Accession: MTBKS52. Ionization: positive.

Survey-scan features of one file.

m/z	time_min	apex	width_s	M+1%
158.966	0.52	8.4e1	4	-
183.962	0.70	1.5e2	4	-
414.861	0.70	1.4e2	4	-
527.843	0.70	8.8e1	4	-
223.982	0.71	5.9e2	3	-
182.960	0.71	4.9e2	5	-
640.839	0.71	4.2e2	4	-
200.969	0.71	4.1e2	3	-
641.831	0.71	3.7e2	3	65
111.012	0.71	3.6e2	5	-
671.788	0.71	3.6e2	4	59
254.935	0.71	3.5e2	4	29
639.840	0.71	3.1e2	3	-
670.792	0.71	2.7e2	4	-
413.861	0.71	2.7e2	4	-
382.910	0.71	2.5e2	4	-
224.987	0.71	2.3e2	4	-
384.909	0.71	2.1e2	4	-
114.993	0.71	1.9e2	4	-
700.742	0.71	1.6e2	3	59
214.914	0.71	1.1e2	4	-
270.939	0.71	1.0e2	4	-
644.819	0.71	1.0e2	4	-
441.855	0.71	8.8e1	4	-
215.911	0.71	7.8e1	4	-
110.003	0.72	8.1e2	3	-
112.010	0.72	3.5e2	4	-
184.960	0.72	1.8e2	4	-
128.023	0.72	1.7e2	5	-
112.973	0.72	1.5e2	4	-
202.967	0.72	1.5e2	4	-
201.971	0.72	1.5e2	4	-
151.038	0.72	1.4e2	4	20
415.859	0.72	1.4e2	4	-
299.893	0.72	1.3e2	4	-
410.899	0.72	1.0e2	4	-
526.869	0.72	9.5e1	4	-
613.831	0.72	9.2e1	4	-
555.824	0.72	9.0e1	3	-
524.868	0.72	8.6e1	4	-
556.826	0.72	7.9e1	3	-
213.912	0.73	3.8e2	4	-
231.922	0.73	1.6e2	3	-
383.908	0.73	1.4e2	4	-
412.907	0.73	8.2e1	4	-
140.964	0.74	3.7e2	5	-
320.852	0.76	1.1e3	2	-
322.853	0.76	4.7e2	2	-
526.726	0.78	2.8e2	3	-
274.867	0.78	2.6e2	3	-
442.776	0.78	2.1e2	3	-
632.609	0.79	3.3e2	2	-
634.608	0.79	2.3e2	3	-
291.843	0.79	1.3e2	3	-
528.725	0.79	1.3e2	3	-
444.768	0.79	8.8e1	3	-
206.878	0.80	1.7e3	4	-
122.926	0.80	1.0e3	4	-
292.836	0.80	8.9e2	3	-
542.696	0.80	7.8e2	3	-
458.744	0.80	6.4e2	3	-
208.882	0.80	5.6e2	3	-
544.694	0.80	4.5e2	3	-
460.745	0.80	3.0e2	3	-
716.560	0.80	3.0e2	3	-
548.661	0.80	2.4e2	2	-
124.927	0.80	1.9e2	3	-
294.836	0.80	1.2e2	2	-
208.969	0.81	6.1e2	2	-
204.868	0.82	3.0e2	3	-
222.986	0.82	2.6e2	2	-
185.032	0.83	4.2e2	3	-
171.018	0.83	2.0e2	2	-
175.120	0.83	1.5e2	2	-
468.725	0.83	1.0e2	3	-
296.057	0.84	1.6e2	3	-
258.103	0.85	2.1e2	4	-
186.019	0.85	1.5e2	3	-
130.050	0.85	4.9e2	4	12
102.060	0.85	1.3e2	4	-
215.015	0.86	2.9e2	3	-
147.078	0.86	2.9e2	4	-
104.075	0.86	1.5e2	2	-
252.967	0.86	1.2e2	3	-
219.023	0.87	2.1e2	5	-
455.089	0.89	9.9e2	3	-
457.090	0.89	1.5e2	3	-
197.007	0.89	9.6e1	2	-
138.055	0.90	3.5e2	3	-
116.073	0.91	4.2e2	2	-
134.051	0.91	7.9e1	6	-
490.152	0.92	3.4e2	4	-
489.166	0.92	2.5e2	5	-
161.094	0.92	1.1e2	3	-
543.097	0.93	1.1e3	4	-
276.110	0.93	5.0e2	3	-
335.049	0.93	4.6e2	3	-
343.110	0.93	2.3e2	2	-
127.042	0.93	2.2e2	3	-
349.060	0.93	1.8e2	2	-
145.052	0.93	1.5e2	4	-
123.059	0.93	1.5e2	2	-
545.099	0.93	1.5e2	4	-
514.096	0.93	1.1e2	5	-
163.060	0.93	8.7e1	2	-
666.134	0.93	8.4e1	3	-
503.180	0.94	1.7e2	3	-
484.089	0.94	1.4e2	3	-
707.159	0.94	1.2e2	4	-
738.096	0.94	9.9e1	4	69
1066.231	0.94	9.2e1	3	-
136.065	0.94	9.0e1	3	-
1749.385	0.94	8.5e1	3	-
381.042	0.95	3.5e3	4	-
382.058	0.95	1.3e3	5	-
383.059	0.95	1.0e3	5	18
365.087	0.95	5.4e2	5	16
723.145	0.95	5.3e2	3	27
643.128	0.95	1.3e2	3	-
381.528	0.95	1.3e2	2	-
613.119	0.95	8.3e1	3	-
460.180	0.96	2.0e2	3	-
797.069	0.96	1.1e2	4	-
277.024	0.96	1.6e2	6	-
118.090	0.97	1.9e2	4	-
516.977	0.97	1.5e2	7	-
859.062	0.97	1.2e2	3	-
242.984	0.99	3.6e2	4	-
280.936	0.99	9.0e1	4	-
623.026	0.99	7.9e1	4	-
543.097	1.20	7.8e1	6	-
276.109	1.23	1.0e2	5	-
484.087	1.32	1.8e2	2	-
118.090	1.32	1.7e2	3	-
348.051	1.33	1.1e3	3	18
364.047	1.33	1.1e2	3	-
146.095	1.33	1.1e2	2	-
150.060	1.42	1.5e2	6	-
133.035	1.43	9.2e1	7	-
242.983	1.48	1.8e2	4	-
169.014	1.50	1.5e2	4	11
393.962	1.51	3.1e2	4	16
437.948	1.51	2.7e2	5	-
438.958	1.51	2.4e2	4	-
129.020	1.51	2.4e2	5	8
393.965	1.52	3.1e2	4	16
139.005	1.52	2.2e2	5	-
230.986	1.52	8.6e1	4	-
440.961	1.52	8.2e1	3	16
337.577	1.54	8.1e1	3	65
165.058	1.60	9.9e1	2	-
123.047	1.79	2.9e2	10	-
322.071	1.81	4.8e2	3	12
643.126	1.81	3.3e2	3	29
322.579	1.81	1.4e2	3	-
330.048	1.81	1.2e2	4	-
514.099	1.81	1.1e2	4	-
130.055	1.82	8.4e1	5	-
332.120	1.84	2.5e2	3	-
113.039	1.85	8.6e1	4	-
182.077	1.88	5.5e2	5	-
165.054	1.88	4.0e2	10	15
613.116	1.88	3.0e2	4	-
136.078	1.88	2.1e2	4	11
101.028	1.88	1.3e2	5	14
307.068	1.89	3.5e2	4	32
613.122	1.89	2.8e2	3	-
346.042	1.89	1.7e2	2	-
484.090	1.89	1.0e2	4	-
183.085	1.89	8.7e1	5	-
348.054	1.95	4.3e2	3	13
132.103	1.95	3.8e2	4	9
268.081	1.98	1.6e3	2	-
269.101	1.98	5.3e2	3	-
136.064	1.98	4.0e2	4	10
270.099	1.98	8.2e1	3	-
133.108	2.04	8.5e1	2	-
152.058	2.05	2.1e2	3	-
284.092	2.05	1.1e2	3	-
346.097	2.11	1.3e2	5	-
334.152	2.12	8.7e1	4	-
229.150	2.17	1.1e2	5	-
261.139	2.18	9.4e1	3	-
219.962	2.50	8.0e1	5	-
349.978	2.51	3.4e2	2	-
321.027	2.51	7.8e1	3	-
167.090	2.55	1.9e2	2	-
121.087	2.55	1.6e2	3	-
434.138	2.60	8.6e1	6	-
368.083	2.61	8.5e1	3	-
384.098	2.64	1.9e2	3	-
281.140	2.67	1.0e2	3	-
220.112	2.71	4.5e2	3	-
219.129	2.73	2.1e2	3	-
219.047	2.85	1.1e2	7	-
203.137	2.86	1.5e2	4	-
475.154	2.92	2.0e2	3	-
474.144	2.93	6.1e2	3	-
158.964	2.97	9.2e1	29	-
158.962	3.03	9.6e1	31	14
298.087	3.04	3.1e2	4	-
501.094	3.05	2.5e2	3	-
235.138	3.10	1.4e2	4	-
229.149	3.10	9.2e1	8	-
229.152	3.12	8.4e1	7	-
448.168	3.15	8.2e2	3	25
205.094	3.20	3.4e2	2	-
189.070	3.20	1.6e2	3	-
307.156	3.23	1.2e2	5	-
561.209	3.26	3.2e2	3	31
231.166	3.35	2.4e2	3	-
158.965	3.43	9.2e1	13	-
611.119	3.51	2.5e2	4	-
611.124	3.52	2.3e2	3	-
438.162	3.57	9.9e1	3	26
582.116	3.60	2.7e3	3	32
1161.199	3.60	3.3e2	3	57
563.104	3.60	1.6e2	3	28
436.152	3.60	1.2e2	10	-
1741.280	3.60	1.1e2	3	-
580.108	3.61	1.7e2	4	-
1214.105	3.61	9.0e1	3	109
608.072	3.61	9.0e1	3	-
693.031	3.62	1.2e2	4	-
579.094	3.62	1.1e2	3	-
177.054	3.65	1.5e2	4	10
449.088	3.66	7.8e1	3	-
401.141	3.70	1.1e2	2	-
727.155	3.75	7.8e1	5	-
158.963	3.75	9.1e1	27	-
595.123	3.78	4.6e2	4	31
582.115	3.81	2.6e3	6	32
613.107	3.81	1.5e2	3	28
1161.208	3.81	2.2e2	3	-
1162.194	3.81	1.1e2	3	-
728.155	3.84	9.6e1	3	-
406.147	3.85	9.7e1	8	-
408.158	3.85	9.0e1	3	34
1161.194	3.86	2.9e2	2	56
563.102	3.86	2.2e2	6	-
580.104	3.86	1.6e2	7	-
613.098	3.86	1.6e2	4	-
1215.116	3.86	1.0e2	4	-
1214.095	3.86	9.0e1	2	-
634.020	3.86	8.3e1	3	-
245.180	3.86	2.2e2	3	-
584.112	3.86	2.1e2	5	-
1145.201	3.87	2.2e2	2	62
566.120	3.89	3.4e3	3	33
547.108	3.89	3.3e2	3	33
1183.128	3.89	8.9e1	4	52
1129.220	3.90	1.3e2	3	-
723.028	3.90	8.5e1	4	-
612.127	3.92	3.9e3	3	35
449.083	3.92	3.3e2	3	-
664.029	3.92	1.9e2	5	-
1221.214	3.92	1.7e2	3	-
612.693	3.92	1.1e2	3	-
1274.114	3.92	1.0e2	4	111
610.115	3.93	2.3e2	3	-
665.037	3.93	1.9e2	3	29
643.105	3.93	1.9e2	3	32
664.025	3.93	1.8e2	4	-
609.111	3.93	1.2e2	3	-
757.162	3.97	1.7e2	3	-
727.154	3.97	1.2e2	3	-
595.127	4.00	7.5e2	3	32
337.041	4.01	1.8e2	5	-
158.961	4.03	7.8e1	8	-
652.761	4.03	1.5e2	3	30
653.271	4.03	8.5e1	4	-
566.120	4.06	2.9e3	3	31
1129.212	4.06	1.0e2	2	-
587.102	4.06	7.8e1	4	-
547.112	4.07	2.2e2	2	-
245.179	4.07	1.7e2	3	-
956.058	4.07	8.7e1	3	-
727.155	4.08	3.7e2	4	39
340.056	4.08	9.8e2	4	-
341.067	4.08	2.5e2	3	-
729.997	4.08	2.4e2	3	64
1068.029	4.08	1.4e2	3	86
1407.051	4.08	8.7e1	2	-
701.043	4.08	7.9e1	3	-
437.966	4.09	1.0e2	5	-
787.175	4.09	1.0e2	3	-
611.121	4.10	2.2e2	4	-
449.075	4.12	2.4e3	2	-
450.086	4.12	6.8e2	3	28
448.074	4.12	1.1e2	3	-
619.035	4.15	7.9e1	5	-
565.087	4.16	6.7e3	2	-
566.120	4.16	4.1e3	4	34
547.110	4.16	4.7e2	4	31
1693.299	4.16	2.4e2	3	77
1130.209	4.16	1.5e2	3	-
1182.122	4.16	1.5e2	4	105
587.097	4.16	1.0e2	5	27
567.300	4.16	1.0e2	3	-
592.075	4.16	8.6e1	4	61
757.164	4.23	8.7e1	5	-
236.169	4.26	6.3e2	2	-
237.184	4.26	8.1e1	3	-
596.130	4.29	5.0e3	4	40
433.089	4.29	5.4e2	3	-
649.039	4.29	2.3e2	4	32
1242.129	4.29	2.3e2	3	91
648.036	4.30	2.4e2	4	-
617.107	4.30	1.1e2	5	36
552.287	4.30	7.8e1	3	-
480.194	4.34	9.1e2	3	32
158.963	4.36	1.1e2	15	-
741.155	4.36	9.1e1	3	-
179.072	4.38	8.4e1	3	-
757.137	4.39	8.0e3	3	36
565.120	4.39	4.4e2	3	28
787.148	4.41	6.0e3	3	36
626.140	4.42	4.2e3	3	33
482.210	4.42	6.4e2	3	30
463.099	4.42	2.3e2	4	29
678.041	4.42	1.7e2	5	-
819.136	4.42	7.9e1	3	56
679.044	4.43	1.3e2	4	41
1302.152	4.43	9.5e1	3	87
626.913	4.43	9.4e1	5	-
681.089	4.43	9.0e1	3	-
647.120	4.43	7.9e1	5	-
480.193	4.47	7.6e2	3	30
579.131	4.47	1.5e2	8	-
737.033	4.49	8.2e1	4	-
771.156	4.50	9.1e1	3	-
482.210	4.51	4.7e2	3	28
801.162	4.51	9.3e1	2	-
683.097	4.52	1.8e3	4	35
653.091	4.52	2.8e2	3	25
579.141	4.52	8.5e1	7	-
715.085	4.53	1.5e2	4	-
596.125	4.54	1.2e2	9	-
279.163	4.55	9.6e1	3	-
433.090	4.56	8.4e2	3	23
347.157	4.62	1.4e2	2	-
339.056	4.64	4.5e2	3	20
669.123	4.64	1.9e2	3	28
503.159	4.65	1.2e3	3	34
311.117	4.65	3.2e2	3	32
341.124	4.65	3.1e2	3	-
323.116	4.65	2.8e2	3	-
538.194	4.65	2.2e2	3	-
358.123	4.65	1.2e2	3	-
593.111	4.66	1.6e2	4	41
520.165	4.66	1.4e2	4	34
757.142	4.67	5.7e2	3	39
787.152	4.68	1.7e2	3	42
147.045	4.68	3.0e2	4	12
577.123	4.68	9.3e1	7	-
165.055	4.68	8.2e1	3	-
331.143	4.69	1.5e2	4	24
463.096	4.71	6.7e2	3	28
449.085	4.74	4.0e2	3	-
339.060	4.74	2.5e2	4	-
655.146	4.74	1.1e2	5	-
801.158	4.77	1.1e2	3	-
577.122	4.81	1.3e2	6	-
147.046	4.84	1.4e2	3	-
802.170	4.85	3.5e3	3	35
742.151	4.86	3.1e3	3	31
332.071	4.86	2.0e2	3	26
493.104	4.87	9.3e2	3	21
494.106	4.87	2.4e2	4	-
771.128	4.88	1.2e4	2	-
772.157	4.88	6.9e3	4	33
1541.288	4.88	1.4e2	3	-
825.075	4.88	1.4e2	4	45
824.064	4.88	1.1e2	4	-
770.154	4.88	8.6e1	4	-
793.133	4.88	8.6e1	6	-
774.524	4.89	9.2e1	3	-
385.108	4.90	1.2e2	3	-
655.144	4.91	5.5e2	3	30
347.061	4.91	1.4e2	4	26
509.101	4.91	8.5e1	3	-
567.133	4.96	8.3e1	3	-
671.143	5.00	1.1e2	3	51
569.281	5.02	9.5e1	4	34
639.147	5.03	2.0e3	4	34
655.141	5.05	1.0e2	4	-
609.145	5.07	1.4e2	4	-
577.116	5.10	1.2e3	4	30
447.166	5.11	1.1e2	5	-
625.136	5.12	5.7e2	3	34
741.147	5.12	1.2e3	3	40
595.134	5.14	9.2e1	4	-
801.162	5.15	1.9e2	4	48
787.154	5.15	7.8e1	4	-
771.158	5.16	8.5e2	4	43
799.106	5.18	1.4e2	3	-
353.070	5.23	6.4e2	4	19
891.120	5.25	8.9e1	3	44
859.127	5.26	1.4e3	3	40
493.086	5.29	4.6e3	3	-
